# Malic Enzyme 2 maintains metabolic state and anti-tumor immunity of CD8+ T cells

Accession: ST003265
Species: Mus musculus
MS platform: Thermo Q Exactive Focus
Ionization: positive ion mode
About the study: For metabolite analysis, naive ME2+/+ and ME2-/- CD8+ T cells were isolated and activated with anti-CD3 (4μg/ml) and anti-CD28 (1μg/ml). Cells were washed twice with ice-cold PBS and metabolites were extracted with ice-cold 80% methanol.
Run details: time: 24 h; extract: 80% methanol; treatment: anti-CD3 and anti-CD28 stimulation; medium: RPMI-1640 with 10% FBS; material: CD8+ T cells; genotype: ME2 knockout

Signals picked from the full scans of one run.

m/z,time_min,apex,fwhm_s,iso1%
529.985,14.90,3.3e6,8,-
419.992,14.90,2.6e6,35,-
254.983,14.92,3.6e7,47,7
760.933,14.92,9.2e6,29,-
172.980,14.92,8.2e6,46,-
269.007,14.92,6.1e6,7,-
924.939,14.92,3.9e6,17,-
442.950,14.92,3.4e6,42,-
654.965,14.92,2.9e6,9,-
597.931,14.92,2.6e6,23,-
473.964,14.93,1.0e7,26,-
936.961,14.93,4.2e6,22,-
556.469,14.93,3.6e6,26,-
691.454,14.93,3.2e6,29,-
268.985,14.93,3.0e6,6,-
907.940,14.93,2.9e6,15,-
650.453,14.93,2.9e6,23,-
555.967,14.95,1.4e7,29,-
514.966,14.95,1.4e7,26,-
567.948,14.95,8.7e6,24,-
690.953,14.95,8.0e6,22,-
772.956,14.95,6.3e6,22,-
269.007,14.95,6.0e6,13,-
184.073,14.95,4.2e6,11,-
609.451,14.95,3.2e6,32,-
866.940,14.95,2.9e6,18,-
540.948,14.95,2.6e6,5,-
695.967,14.95,2.5e6,10,-
596.969,14.97,1.3e7,29,-
649.951,14.97,9.0e6,30,-
206.055,14.97,6.3e6,11,-
813.958,14.97,5.8e6,17,-
842.936,14.97,5.7e6,26,-
825.938,14.97,4.3e6,21,-
507.958,14.97,2.7e6,8,-
855.460,14.97,2.7e6,15,-
977.962,14.97,2.5e6,19,-
104.992,14.99,3.9e8,5,-
719.973,14.99,8.7e6,30,-
392.043,14.99,5.9e6,10,-
556.049,14.99,5.6e6,10,-
228.037,14.99,5.1e6,10,-
84.557,14.99,4.9e6,11,-
597.470,14.99,4.2e6,21,-
814.459,14.99,2.5e6,18,-
664.998,15.01,1.3e7,38,-
526.946,15.01,1.0e7,23,-
310.040,15.01,8.3e6,13,-
731.954,15.01,8.1e6,22,-
760.973,15.01,7.6e6,32,-
474.046,15.01,6.6e6,11,-
638.052,15.01,5.2e6,9,-
638.472,15.01,4.3e6,21,-
713.007,15.01,3.8e6,19,-
576.530,15.01,3.3e6,9,-
104.992,15.03,4.1e8,6,-
500.992,15.03,2.7e7,39,-
678.974,15.03,9.1e6,25,-
606.956,15.03,5.1e6,41,-
432.963,15.03,4.8e6,31,-
90.977,15.03,4.5e6,48,-
515.467,15.03,3.8e6,21,-
583.998,15.03,3.0e6,35,-
948.942,15.03,2.7e6,6,-
990.487,15.03,2.7e6,6,-
773.457,15.03,2.6e6,24,-
418.988,15.05,2.3e7,40,-
637.970,15.05,9.6e6,29,-
269.008,15.05,6.4e6,9,-
924.979,15.05,4.0e6,27,-
568.450,15.05,3.6e6,21,-
720.474,15.05,3.6e6,15,-
877.013,15.05,3.3e6,8,-
761.475,15.05,3.2e6,13,-
268.986,15.05,3.0e6,6,-
187.000,15.05,2.7e6,14,-
548.959,15.05,2.5e6,10,-
560.982,15.07,6.2e6,33,41
601.983,15.07,5.7e6,30,-
966.525,15.07,4.3e6,22,-
895.960,15.07,3.7e6,18,-
433.023,15.07,3.2e6,6,-
679.473,15.07,3.2e6,31,-
830.992,15.07,2.8e6,25,-
803.021,15.07,2.8e6,25,-
572.962,15.07,2.5e6,26,-
854.959,15.09,4.6e6,21,-
639.014,15.09,2.6e6,9,-
993.010,15.09,2.5e6,29,-
747.001,15.11,1.0e7,32,-
268.989,15.11,6.5e6,18,-
724.988,15.11,5.1e6,29,-
789.991,15.11,4.1e6,30,-
795.010,15.11,3.4e6,25,-
856.003,15.11,3.3e6,22,-
884.478,15.11,2.8e6,27,-
104.995,15.11,2.7e6,6,-
748.004,15.13,2.7e6,21,-
926.026,15.14,1.1e7,27,-
681.018,15.14,9.8e6,32,-
765.989,15.14,4.5e6,29,-
911.007,15.14,4.2e6,32,-
544.483,15.14,3.1e6,18,-
938.005,15.14,2.9e6,9,-
104.992,15.16,4.0e8,5,-
855.000,15.16,1.4e7,24,-
519.980,15.16,5.7e6,27,-
755.957,15.16,5.7e6,23,-
516.987,15.16,4.0e6,40,-
501.995,15.16,3.4e6,38,-
514.982,15.16,3.2e6,19,-
704.980,15.16,3.2e6,32,-
666.001,15.16,3.2e6,19,-
815.001,15.16,3.1e6,18,-
888.994,15.16,2.8e6,23,-
802.475,15.16,2.7e6,30,-
268.937,15.16,2.4e6,21,-
580.472,15.18,7.0e6,25,-
714.955,15.18,6.1e6,30,-
949.485,15.18,3.8e6,24,-
597.512,15.18,3.7e6,15,-
895.959,15.18,3.4e6,8,-
736.967,15.18,3.4e6,23,-
885.023,15.18,2.5e6,21,-
907.940,15.18,2.5e6,7,-
636.976,15.18,2.5e6,17,-
104.994,15.20,1.5e7,5,-
732.497,15.20,1.2e7,25,-
144.985,15.20,7.1e6,45,-
609.994,15.20,5.8e6,27,-
883.977,15.20,4.4e6,26,-
104.990,15.20,4.1e6,7,-
502.980,15.20,3.9e6,25,-
949.987,15.20,3.6e6,23,-
818.970,15.20,3.0e6,26,-
721.018,15.20,2.6e6,18,-
186.995,15.22,4.5e8,40,-
829.004,15.22,8.9e6,32,-
642.985,15.22,5.5e6,27,-
188.999,15.22,4.7e6,45,-
683.986,15.22,4.6e6,27,-
650.996,15.22,4.5e6,30,-
78.108,15.22,3.5e6,33,-
843.475,15.22,3.3e6,15,-
622.977,15.22,3.2e6,34,-
278.944,15.22,2.9e6,48,-
269.059,15.22,2.7e6,16,-
609.493,15.24,1.5e7,29,-
662.475,15.24,6.6e6,25,42
878.961,15.24,4.9e6,16,-
515.031,15.24,3.5e6,32,-
826.982,15.24,2.9e6,14,-
104.992,15.26,4.4e8,5,-
269.008,15.26,7.5e6,15,-
666.986,15.26,6.8e6,21,-
638.514,15.26,6.3e6,25,-
801.974,15.26,5.8e6,33,-
707.988,15.26,5.3e6,21,-
837.959,15.26,5.3e6,17,-
527.990,15.26,5.1e6,32,-
498.468,15.26,4.9e6,18,-
773.999,15.26,3.7e6,26,-
538.969,15.28,9.9e7,39,-
702.975,15.28,7.7e7,33,-
567.989,15.28,6.2e7,31,-
526.988,15.28,6.0e7,29,-
784.978,15.28,4.9e7,32,-
598.014,15.28,4.5e7,32,-
568.491,15.28,1.9e7,26,-
813.998,15.28,1.8e7,25,-
948.984,15.28,1.4e7,32,-
896.001,15.28,1.2e7,26,-
825.979,15.28,1.2e7,25,52
105.996,15.28,1.1e7,47,-
773.499,15.28,9.2e6,25,-
584.983,15.28,9.1e6,26,42
486.488,15.28,8.7e6,25,-
763.022,15.28,8.1e6,29,-
444.985,15.28,7.3e6,27,-
591.951,15.28,6.6e6,16,-
539.470,15.28,6.5e6,16,-
867.482,15.28,6.3e6,18,-
621.473,15.28,6.2e6,31,-
595.974,15.28,5.3e6,25,-
688.959,15.28,4.8e6,39,-
691.997,15.28,4.5e6,25,-
919.962,15.28,4.1e6,24,-
838.461,15.28,3.5e6,10,-
433.023,15.28,3.4e6,8,-
847.992,15.28,3.3e6,14,-
836.011,15.28,3.2e6,25,-
786.983,15.28,2.9e6,34,-
754.009,15.28,2.7e6,11,-
912.995,15.28,2.5e6,9,-
620.972,15.30,8.5e7,38,-
434.008,15.30,5.2e7,37,-
608.991,15.30,4.9e7,27,-
649.993,15.30,3.9e7,29,-
485.986,15.30,2.8e7,29,-
731.996,15.30,2.5e7,27,-
497.967,15.30,1.8e7,34,-
599.015,15.30,1.1e7,33,-
543.982,15.30,9.5e6,27,-
814.500,15.30,7.2e6,25,-
673.954,15.30,6.1e6,33,-
927.028,15.30,3.1e6,25,-
990.486,15.30,2.9e6,15,-
478.978,15.30,2.9e6,9,-
677.977,15.30,2.9e6,7,-
715.457,15.30,2.8e6,17,-
540.973,15.30,2.7e6,38,-
762.020,15.32,2.8e7,30,-
866.980,15.32,2.8e7,31,-
579.970,15.32,2.3e7,33,-
661.973,15.32,1.9e7,30,-
802.018,15.32,1.8e7,25,-
582.995,15.32,1.7e7,37,-
638.012,15.32,1.4e7,26,-
691.496,15.32,1.4e7,25,-
271.002,15.32,1.3e7,40,-
539.972,15.32,1.2e7,40,-
884.021,15.32,1.1e7,25,59
966.024,15.32,7.3e6,21,-
679.515,15.32,6.4e6,25,-
845.025,15.32,6.3e6,26,-
703.476,15.32,5.9e6,34,-
890.942,15.32,4.9e6,29,-
732.999,15.32,4.7e6,22,-
524.953,15.32,4.5e6,45,-
748.990,15.32,4.2e6,2,-
965.979,15.32,3.1e6,24,-
695.967,15.32,3.0e6,17,-
268.998,15.33,1.1e9,41,7
515.007,15.33,5.0e8,33,13
433.004,15.33,4.8e8,37,-
597.011,15.33,2.7e8,33,-
351.001,15.33,2.6e8,41,9
679.014,15.33,1.9e8,32,18
761.017,15.33,1.3e8,31,-
843.019,15.33,9.5e7,29,24
925.022,15.33,3.8e7,29,-
690.994,15.33,3.2e7,29,-
772.997,15.33,2.0e7,27,-
527.490,15.33,1.7e7,29,-
743.976,15.33,1.5e7,27,-
703.978,15.33,1.2e7,37,-
937.003,15.33,1.2e7,22,-
761.518,15.33,1.1e7,19,-
435.009,15.33,1.1e7,37,-
785.981,15.33,9.5e6,32,-
75.446,15.33,9.5e6,31,-
802.519,15.33,8.8e6,24,-
907.982,15.33,8.7e6,25,-
720.517,15.33,7.8e6,24,-
855.501,15.33,6.4e6,25,-
84.557,15.33,6.4e6,23,-
625.985,15.33,6.1e6,24,-
978.005,15.33,6.0e6,25,-
937.504,15.33,5.1e6,22,-
925.524,15.33,4.7e6,24,-
989.985,15.33,4.7e6,21,-
908.483,15.33,4.4e6,21,-
93.669,15.33,4.4e6,29,-
806.991,15.33,3.8e6,22,-
667.488,15.33,3.5e6,5,-
672.006,15.33,3.5e6,7,-
770.962,15.33,3.4e6,37,-
631.004,15.33,3.2e6,15,-
660.964,15.33,2.6e6,19,-
877.013,15.33,2.6e6,11,-
953.997,15.33,2.6e6,9,-
654.965,15.33,2.5e6,15,-
831.494,15.33,2.4e6,11,-
871.993,15.33,2.4e6,8,-
187.999,15.35,2.0e7,45,-
720.015,15.35,1.7e7,26,20
650.494,15.35,1.4e7,27,-
843.520,15.35,7.9e6,21,-
785.479,15.35,6.6e6,29,-
744.477,15.35,6.3e6,19,-
568.992,15.35,6.2e6,24,-
896.503,15.35,5.7e6,25,-
978.506,15.35,4.5e6,24,-
756.458,15.35,3.3e6,7,-
929.995,15.35,3.2e6,24,-
486.989,15.35,3.1e6,16,-
633.453,15.35,2.7e6,15,-
777.970,15.35,2.6e6,23,-
104.992,15.37,4.6e8,8,-
621.975,15.37,1.3e7,38,-
472.997,15.37,6.5e6,39,-
867.984,15.37,5.9e6,33,-
796.958,15.37,5.1e6,17,-
353.005,15.37,4.5e6,41,-
530.981,15.37,3.9e6,7,-
415.964,15.37,2.7e6,16,-
292.959,15.39,9.4e7,46,6
456.965,15.39,6.6e7,41,11
374.962,15.39,5.9e7,45,9
644.933,15.39,1.4e7,23,-
726.936,15.39,1.0e7,38,-
284.972,15.39,8.7e6,6,-
550.949,15.39,7.9e6,18,-
808.939,15.39,6.7e6,39,-
632.952,15.39,6.0e6,21,-
390.994,15.39,4.8e6,40,-
448.978,15.39,3.6e6,6,-
366.975,15.39,3.2e6,8,-
674.455,15.39,2.7e6,16,-
187.001,15.39,2.5e6,5,-
104.992,15.41,3.5e8,5,-
128.953,15.41,7.8e7,48,-
226.988,15.41,5.1e7,48,-
332.952,15.41,1.2e7,5,-
562.930,15.41,1.2e7,18,-
496.958,15.41,1.0e7,16,-
480.927,15.41,9.6e6,6,-
398.924,15.41,8.9e6,6,-
414.955,15.41,7.4e6,6,-
509.947,15.41,6.7e6,20,-
578.961,15.41,6.3e6,23,-
468.946,15.41,5.1e6,17,-
202.969,15.41,3.1e6,6,-
603.931,15.41,2.8e6,5,-
622.951,15.41,2.7e6,17,-
250.949,15.43,1.5e7,6,-
316.921,15.43,8.7e6,6,-
262.981,15.43,4.4e6,9,-
234.918,15.45,5.9e6,6,-
274.910,15.45,4.3e6,8,-
226.904,15.45,2.6e6,10,-
180.978,15.47,2.5e6,18,-
184.073,15.50,4.7e6,9,-
74.096,15.54,3.1e6,19,5
104.992,15.56,2.1e7,10,-
140.002,15.64,7.2e6,14,-
140.002,15.77,7.5e6,9,-
181.028,15.79,3.3e6,22,-
158.012,15.79,3.1e6,21,-
399.144,15.90,3.7e6,25,15
104.992,15.91,4.7e6,5,-
104.992,15.96,4.0e6,7,-
140.002,16.00,8.8e6,13,-
158.012,16.05,3.7e6,16,-
181.028,16.11,4.0e6,19,-
140.002,16.17,9.9e6,12,-
181.028,16.25,4.4e6,11,-
140.002,16.33,1.1e7,10,5
181.028,16.46,4.6e6,36,-
158.012,16.54,5.1e6,50,-
140.002,16.74,1.1e7,36,-
181.028,16.93,4.1e6,55,-
116.071,16.95,4.8e6,5,6
133.097,16.98,5.2e6,16,6
140.002,17.09,1.1e7,25,-
158.012,17.09,4.9e6,17,-
158.012,17.22,4.8e6,22,-
175.119,17.48,1.5e7,3,-
175.119,17.56,8.2e7,6,-
175.119,17.62,8.2e7,14,0
140.002,17.63,1.1e7,20,-
176.122,17.63,5.6e6,20,3
158.012,17.91,5.0e6,24,-
181.028,17.98,3.6e6,16,-
158.012,18.06,4.8e6,7,-
140.002,18.21,1.1e7,7,-
181.028,18.21,3.6e6,12,-
158.012,18.23,5.1e6,12,-
181.028,18.33,3.5e6,118,-
158.012,18.36,4.9e6,12,-
140.002,18.38,1.1e7,8,-
246.181,18.45,3.1e6,11,11
140.002,18.51,1.0e7,17,-
158.013,18.51,5.0e6,34,-
140.002,19.38,1.0e7,30,-
158.013,19.38,4.9e6,42,-
158.012,19.87,4.7e6,9,-
200.023,19.87,2.7e6,235,-
140.002,19.93,9.3e6,25,-
200.023,20.05,2.9e6,16,-
158.013,20.07,4.6e6,10,-
163.039,20.13,2.5e6,92,-
140.002,20.16,8.8e6,33,-
158.012,20.40,4.4e6,8,-
149.023,20.40,2.4e6,20,-
163.039,20.42,2.9e6,20,-
158.012,20.54,4.2e6,25,-
200.023,20.54,2.9e6,118,-
140.002,20.71,6.9e6,11,-
140.002,20.86,6.8e6,5,-
158.012,20.94,3.6e6,86,-
149.023,20.94,2.6e6,34,-
140.002,21.17,5.7e6,121,-
149.023,21.21,2.8e6,151,-
239.001,22.72,5.4e6,271,-
163.039,23.39,4.9e6,184,-
163.039,23.60,4.9e6,6,-
140.002,24.48,2.9e6,65,-
161.024,25.00,8.5e6,205,4
163.039,25.02,5.3e6,89,-
252.069,25.02,4.5e6,5,11
135.080,25.02,2.6e6,265,-
279.159,25.19,2.8e6,503,-
282.279,25.23,2.9e6,8,19
149.023,25.26,4.1e6,124,8
338.342,25.28,1.1e7,8,24
360.324,25.28,3.9e6,11,24
97.076,25.61,3.1e6,26,-
97.076,25.78,3.5e6,4,-
97.076,25.87,3.8e6,6,-
